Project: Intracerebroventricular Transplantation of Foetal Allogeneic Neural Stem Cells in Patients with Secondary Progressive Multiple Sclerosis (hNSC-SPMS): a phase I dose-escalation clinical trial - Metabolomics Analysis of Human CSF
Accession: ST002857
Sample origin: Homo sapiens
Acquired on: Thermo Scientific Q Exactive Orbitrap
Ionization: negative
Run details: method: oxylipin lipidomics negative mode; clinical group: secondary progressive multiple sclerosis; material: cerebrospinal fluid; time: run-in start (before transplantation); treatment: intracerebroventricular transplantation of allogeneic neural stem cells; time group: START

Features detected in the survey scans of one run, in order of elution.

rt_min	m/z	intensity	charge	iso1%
0.59	107.0431	1.0e5	-	-
0.59	261.9141	1.0e5	-	-
0.59	171.0015	7.5e4	-	-
0.59	465.8763	6.9e4	-	-
0.59	129.9746	6.9e4	-	-
0.59	533.8643	6.7e4	-	-
0.59	342.8729	6.6e4	-	-
0.59	662.8423	6.3e4	-	-
0.59	313.9484	6.1e4	-	-
0.59	371.9012	5.6e4	-	-
0.59	154.9952	5.5e4	-	-
0.59	398.8858	5.3e4	-	-
0.59	446.9050	5.2e4	-	-
0.59	151.0114	4.7e4	-	-
0.59	680.0571	3.9e4	-	-
0.59	336.9420	3.6e4	-	-
0.60	397.8888	3.0e5	-	-
0.60	564.9373	2.5e5	-	-
0.60	428.9616	2.4e5	-	-
0.60	700.9126	1.6e5	-	-
0.60	485.0355	1.5e5	-	-
0.60	329.9018	1.5e5	-	-
0.60	598.8533	1.2e5	-	-
0.60	666.8408	1.1e5	-	-
0.60	734.8283	8.2e4	-	-
0.60	224.0314	8.0e4	-	-
0.60	155.9904	6.2e4	-	-
0.60	346.9584	5.9e4	-	-
0.60	287.9712	5.8e4	-	-
0.60	601.8515	5.8e4	-	-
0.60	198.0779	5.7e4	-	-
0.60	288.9532	5.5e4	-	-
0.60	526.8662	5.5e4	-	-
0.60	668.8410	5.4e4	-	-
0.60	387.0976	5.2e4	-	-
0.60	392.8955	5.2e4	-	-
0.60	290.9713	5.1e4	-	-
0.60	278.9711	4.2e4	-	-
0.60	158.0351	3.8e4	-	-
0.60	496.9501	2.7e5	-	-
0.60	632.9255	2.2e5	-	-
0.60	578.9532	2.2e5	-	-
0.60	646.9402	1.9e5	-	-
0.60	621.0106	1.7e5	-	-
0.60	145.0972	1.5e5	-	-
0.60	688.9981	1.5e5	-	-
0.60	304.9481	1.5e5	-	-
0.60	768.9000	1.5e5	-	-
0.60	417.0482	1.4e5	-	-
0.60	714.9279	1.4e5	-	-
0.60	747.8697	1.4e5	-	-
0.60	553.0234	1.3e5	-	-
0.60	756.9862	1.2e5	-	-
0.60	349.0607	1.2e5	-	-
0.60	782.9145	1.0e5	-	-
0.60	328.9040	9.5e4	-	-
0.60	569.8488	9.4e4	-	-
0.60	314.9325	9.3e4	-	-
0.60	786.8413	7.8e4	-	-
0.60	186.0779	6.8e4	-	-
0.60	440.9231	6.8e4	-	-
0.60	464.8786	6.7e4	-	-
0.60	514.8926	6.2e4	-	-
0.60	513.0408	6.1e4	-	-
0.60	390.9031	6.1e4	-	-
0.60	244.0314	4.8e4	-	-
0.60	562.9210	4.2e4	-	-
0.60	380.0062	4.0e4	-	-
0.61	781.8633	2.3e5	-	-
0.61	793.3618	2.2e5	-	-
0.61	213.0850	2.0e5	-	-
0.61	759.3680	1.8e5	-	-
0.61	400.9092	1.8e5	-	-
0.61	690.8802	1.7e5	-	-
0.61	173.1036	1.3e5	-	-
0.61	332.9221	1.2e5	-	-
0.61	650.8658	1.1e5	-	-
0.61	718.8529	7.9e4	-	-
0.61	445.0545	7.6e4	-	-
0.61	637.8355	6.7e4	-	-
0.61	556.8742	2.4e5	-	-
0.61	322.9043	1.7e5	-	-
0.61	390.8908	8.8e4	-	-
0.62	354.9093	3.0e5	-	-
0.62	254.9169	2.8e5	-	-
0.62	724.6564	2.3e5	-	-
0.62	350.9453	2.2e5	-	-
0.62	664.7007	2.1e5	-	-
0.62	312.8757	1.7e5	-	-
0.62	544.7448	1.7e5	-	-
0.62	782.6163	1.3e5	-	-
0.62	776.5790	1.1e5	-	-
0.63	232.8967	3.1e5	-	-
0.63	282.9580	2.9e5	-	-
0.63	302.8468	2.8e5	-	-
0.63	602.7037	2.5e5	-	-
0.63	726.6505	2.3e5	-	-
0.63	334.8516	2.0e5	-	-
0.63	304.8438	2.0e5	-	-
0.63	332.8547	1.9e5	-	-
0.63	350.7765	1.8e5	-	-
0.63	408.9041	1.7e5	-	-
0.63	718.6207	1.7e5	-	-
0.63	154.9177	1.6e5	-	-
0.63	149.9495	1.5e5	-	-
0.63	246.8850	1.5e5	-	-
0.63	164.9466	1.4e5	-	-
0.63	772.5886	1.1e5	-	-
0.63	370.8342	1.0e5	-	-
0.63	476.7574	2.9e5	-	-
0.63	716.6241	2.8e5	-	-
0.63	274.9264	2.7e5	-	-
0.63	714.6275	2.5e5	-	-
0.63	660.6622	2.5e5	-	-
0.63	644.6428	2.4e5	-	-
0.63	654.6721	2.4e5	-	-
0.63	398.8750	2.3e5	-	-
0.63	206.9079	2.2e5	-	-
0.63	516.7894	2.0e5	-	-
0.63	400.8719	2.0e5	-	-
0.63	594.6719	2.0e5	-	-
0.63	350.8112	1.9e5	-	-
0.63	208.9049	1.7e5	-	-
0.63	574.7486	1.7e5	-	-
0.63	410.7322	1.6e5	-	-
0.63	292.8529	1.6e5	-	-
0.63	604.6555	1.6e5	-	-
0.63	360.8055	1.5e5	-	-
0.63	606.6515	1.5e5	-	-
0.63	224.9991	1.5e5	-	-
0.63	526.8186	1.5e5	-	-
0.63	634.7037	1.4e5	-	-
0.63	362.8026	1.4e5	-	-
0.63	652.6299	1.4e5	-	-
0.63	514.7930	1.3e5	-	-
0.63	576.7449	1.3e5	-	-
0.63	774.5830	1.2e5	-	-
0.63	456.8341	1.1e5	-	-
0.63	488.7364	1.0e5	-	-
0.64	704.5989	3.0e5	-	-
0.64	526.6840	2.7e5	-	-
0.64	708.5922	2.7e5	-	-
0.64	262.9302	2.4e5	-	-
0.64	334.8824	2.3e5	-	-
0.64	408.7700	2.3e5	-	-
0.64	214.9700	2.0e5	-	-
0.64	264.8670	1.9e5	-	-
0.64	594.6246	1.9e5	-	-
0.64	324.8229	1.8e5	-	-
0.64	164.9085	1.6e5	-	-
0.64	386.9252	1.5e5	-	-
0.64	766.5513	1.5e5	-	-
0.64	388.9224	1.4e5	-	-
0.64	632.7073	1.2e5	-	-
0.64	264.9275	1.1e5	-	-
0.65	388.8464	2.9e5	-	-
0.65	754.5262	2.3e5	-	-
0.65	756.5224	2.2e5	-	-
0.65	596.6220	2.1e5	-	-
0.65	266.8642	2.1e5	-	-
0.65	131.0352	2.0e5	-	-
0.65	120.9536	1.9e5	-	-
0.65	468.7253	1.6e5	-	-
0.65	224.8648	1.5e5	-	-
0.65	458.8311	1.5e5	-	-
0.65	626.6716	1.4e5	-	-
0.65	260.9635	2.6e5	-	-
0.65	257.0755	2.5e5	-	-
0.65	624.6751	2.4e5	-	-
0.65	634.6135	2.3e5	-	-
0.65	296.8009	1.7e5	-	-
0.65	682.6328	1.7e5	-	-
0.65	646.5526	1.5e5	-	-
0.65	538.6632	1.5e5	-	-
0.65	322.8257	1.2e5	-	-
0.65	633.5931	1.2e5	-	-
0.66	694.5699	3.0e5	-	-
0.66	642.6011	2.9e5	-	-
0.66	574.1095	2.7e5	-	-
0.66	594.5849	2.6e5	-	-
0.66	352.7736	2.4e5	-	-
0.66	657.5592	2.1e5	-	-
0.66	536.6663	1.9e5	-	-
0.66	622.6782	1.9e5	-	-
0.66	700.5591	1.8e5	-	-
0.66	612.7250	2.8e5	-	-
0.66	564.7192	2.8e5	-	-
0.66	670.6850	2.6e5	-	-
0.66	518.6524	2.5e5	-	-
0.66	748.4908	2.1e5	-	-
0.66	672.6807	2.0e5	-	-
0.66	466.6815	1.7e5	-	-
0.66	659.5557	1.6e5	-	-
0.66	480.7047	1.4e5	-	-
0.66	636.5666	1.4e5	-	-
0.67	654.5408	2.9e5	-	-
0.67	624.5836	2.7e5	-	-
0.67	623.5645	2.7e5	-	-
0.67	744.4981	2.7e5	-	-
0.67	692.5277	2.4e5	-	-
0.67	634.5694	2.4e5	-	-
0.67	732.5591	2.2e5	-	-
0.67	741.4804	2.1e5	-	-
0.67	655.5394	2.1e5	-	-
0.67	648.1292	2.1e5	-	-
0.67	247.0308	1.6e5	-	-
0.67	599.5995	1.5e5	-	-
0.67	352.7623	1.3e5	-	-
0.67	624.5629	2.8e5	-	-
0.67	625.5616	2.7e5	-	-
0.67	254.8381	2.0e5	-	-
0.67	112.9218	1.8e5	-	-
0.67	642.5559	1.7e5	-	-
0.67	226.8158	1.6e5	-	-
0.67	410.7207	1.6e5	-	-
0.67	312.7971	1.3e5	-	-
0.68	572.5716	3.0e5	-	-
0.68	240.9816	3.0e5	-	-
0.68	595.5834	2.8e5	-	-
0.68	556.7631	2.5e5	-	-
0.68	292.8068	2.3e5	-	-
0.68	472.6729	2.3e5	-	-
0.68	587.5740	2.3e5	-	-
0.68	380.8905	2.2e5	-	-
0.68	262.9761	2.2e5	-	-
0.68	144.9537	2.0e5	-	-
0.68	728.6422	1.9e5	-	-
0.68	614.7222	1.8e5	-	-
0.68	478.7066	1.5e5	-	-
0.68	110.8976	1.4e5	-	-
0.68	788.4321	3.0e5	-	-
0.68	646.5279	2.9e5	-	-
0.68	526.6367	2.6e5	-	-
0.68	632.5285	2.4e5	-	-
0.68	498.8048	2.3e5	-	-
0.68	110.9247	2.2e5	-	-
0.68	657.5140	2.1e5	-	-
0.68	530.6311	2.1e5	-	-
0.68	314.7943	2.0e5	-	-
0.68	658.5558	1.8e5	-	-
0.68	304.7651	1.8e5	-	-
0.68	682.5224	1.6e5	-	-
0.68	686.4929	1.6e5	-	-
0.68	706.4843	1.5e5	-	-
0.68	258.8325	1.4e5	-	-
0.69	692.4823	3.0e5	-	-
0.69	456.6543	3.0e5	-	-
0.69	652.5446	2.8e5	-	-
0.69	492.8134	2.8e5	-	-
0.69	767.4388	2.6e5	-	-
0.69	582.5563	2.6e5	-	-
0.69	672.5147	2.4e5	-	-
0.69	246.8063	2.2e5	-	-
0.69	464.6420	2.1e5	-	-
0.69	644.5537	2.0e5	-	-
0.69	404.6863	2.0e5	-	-
0.69	656.5149	2.0e5	-	-
0.69	690.4857	2.0e5	-	-
0.69	744.4505	1.9e5	-	-
0.69	702.5120	1.8e5	-	-
0.69	187.0371	1.8e5	-	-
0.69	398.6950	1.8e5	-	-
0.69	698.4739	1.7e5	-	-
0.69	346.7276	1.6e5	-	-
0.69	730.6401	1.5e5	-	-
0.69	575.1062	1.5e5	-	-
0.69	306.7624	1.5e5	-	-
0.69	194.9848	3.1e5	-	-
0.69	256.8352	3.0e5	-	-
0.69	653.5427	2.7e5	-	-
0.69	628.5364	2.6e5	-	-
0.69	194.9725	2.4e5	-	-
0.69	501.0869	2.4e5	-	-
0.69	674.6010	2.3e5	-	-
0.69	764.4440	2.2e5	-	-
0.69	219.0449	2.0e5	-	-
0.69	340.7366	1.9e5	-	-
0.69	423.0739	1.9e5	-	-
0.69	412.7179	1.8e5	-	-
0.69	763.4472	1.8e5	-	-
0.69	742.4524	1.8e5	-	-
0.69	400.7382	1.7e5	-	-
0.69	719.1499	1.5e5	-	-
0.69	248.8033	1.5e5	-	-
0.69	597.5579	1.4e5	-	-
0.69	598.5563	1.3e5	-	-
0.69	185.9806	1.3e5	-	-
0.69	244.8093	1.3e5	-	-
0.70	350.9009	3.1e5	-	-
0.70	195.0504	3.1e5	-	-
0.70	765.4438	3.1e5	-	-
0.70	248.9783	2.8e5	-	-
0.70	684.4954	2.8e5	-	-
0.70	303.0833	2.7e5	-	-
0.70	144.9662	2.2e5	-	-
0.70	655.5165	2.2e5	-	-
0.70	108.9006	2.2e5	-	-
0.70	752.4379	1.8e5	-	-
0.70	552.6937	1.8e5	-	-
0.70	466.8185	1.7e5	-	-
0.70	630.5324	1.7e5	-	-
0.70	708.4818	1.7e5	-	-
0.70	644.6882	1.7e5	-	-
0.70	596.5591	1.3e5	-	-
0.70	154.0611	3.1e5	-	-
0.70	638.5181	2.6e5	-	-
0.70	672.6044	2.6e5	-	-
0.70	696.4767	2.5e5	-	-
0.70	436.7760	2.4e5	-	-
0.70	566.7166	2.3e5	-	-
0.70	494.7347	2.3e5	-	-
0.70	186.9407	2.2e5	-	-
0.70	392.8409	2.1e5	-	-
0.70	277.0737	2.0e5	-	-
0.70	352.8978	2.0e5	-	-
0.70	325.0654	1.8e5	-	-
0.70	222.9988	1.8e5	-	-
0.70	596.5822	1.7e5	-	-
0.70	593.5650	1.7e5	-	-
0.70	584.7330	1.7e5	-	-
0.70	730.5634	1.6e5	-	-
0.70	247.0436	1.6e5	-	-
0.70	707.4851	1.6e5	-	-
0.70	705.4879	1.6e5	-	-
0.70	670.6083	1.5e5	-	-
0.70	187.9902	1.4e5	-	-
0.70	684.6302	1.4e5	-	-
0.70	528.7709	1.1e5	-	-
0.70	458.8311	1.1e5	-	-
0.71	737.4626	3.0e5	-	-
0.71	508.7575	2.7e5	-	-
0.71	408.8593	2.7e5	-	-
0.71	410.8565	2.5e5	-	-
0.71	448.8020	2.5e5	-	-
0.71	326.0882	2.5e5	-	-
0.71	468.8150	2.3e5	-	-
0.71	279.0393	2.2e5	-	-
0.71	526.7741	2.1e5	-	-
0.71	226.9764	2.0e5	-	-
0.71	450.7995	2.0e5	-	-
0.71	149.0444	1.9e5	-	-
0.71	168.0175	1.8e5	-	-
0.71	162.9947	1.7e5	-	-
0.71	283.1034	1.7e5	-	-
0.71	642.6916	1.5e5	-	-
0.71	626.6724	1.5e5	-	-
0.71	285.0729	2.1e5	-	-
0.71	142.9975	1.9e5	-	-
0.71	197.0672	1.6e5	-	-
0.71	416.8019	1.1e5	-	-
0.72	120.0554	2.7e5	-	-
0.72	275.0540	2.2e5	-	-
0.72	151.0251	2.1e5	-	-
0.72	598.7097	1.8e5	-	-
0.72	148.0506	1.8e5	-	-
0.72	215.3613	1.6e5	-	-
0.72	132.0555	1.6e5	-	-
0.72	118.0497	1.3e5	-	-
0.72	297.1193	1.3e5	-	-
0.72	398.8748	1.2e5	-	-
0.72	503.6312	1.1e5	-	-
0.72	650.6335	1.1e5	-	-
0.72	163.0616	1.1e5	-	-
0.72	121.0507	1.1e5	-	-
0.73	209.0662	2.5e5	-	-
0.73	150.0662	2.4e5	-	-
0.73	412.8076	2.0e5	-	-
0.73	540.7515	1.9e5	-	-
0.73	197.0216	1.7e5	-	-
0.73	134.0348	1.6e5	-	-
0.73	100.9322	1.5e5	-	-
0.73	658.6660	1.3e5	-	-
0.73	600.7075	1.3e5	-	-
0.73	151.0600	1.2e5	-	-
0.73	158.9775	1.2e5	-	-
0.73	410.7317	1.1e5	-	-
0.73	298.8874	3.1e5	-	-
0.73	238.9314	2.2e5	-	-
0.73	340.9165	1.9e5	-	-
0.73	482.7925	1.8e5	-	-
0.73	136.0504	1.3e5	-	-
0.73	122.0347	8.7e4	-	-
0.74	180.0658	1.7e5	-	-
0.74	131.0336	1.6e5	-	-
0.74	115.9194	1.3e5	-	-
0.74	121.0395	8.8e4	-	-
0.75	791.4654	1.0e5	-	-
0.75	721.1476	7.8e4	-	-
0.75	130.0861	7.7e4	-	-
0.75	787.4703	6.9e4	-	-
0.75	412.7291	6.3e4	-	-
0.75	752.4388	6.2e4	-	-
0.75	197.0310	2.0e5	-	-
0.75	350.7765	1.1e5	-	-
0.75	130.9429	1.1e5	-	-
0.75	156.8944	1.1e5	-	-
0.75	201.0340	1.0e5	-	-
0.75	248.8035	8.9e4	-	-
0.75	134.8824	8.5e4	-	-
0.75	395.0960	5.6e4	-	-
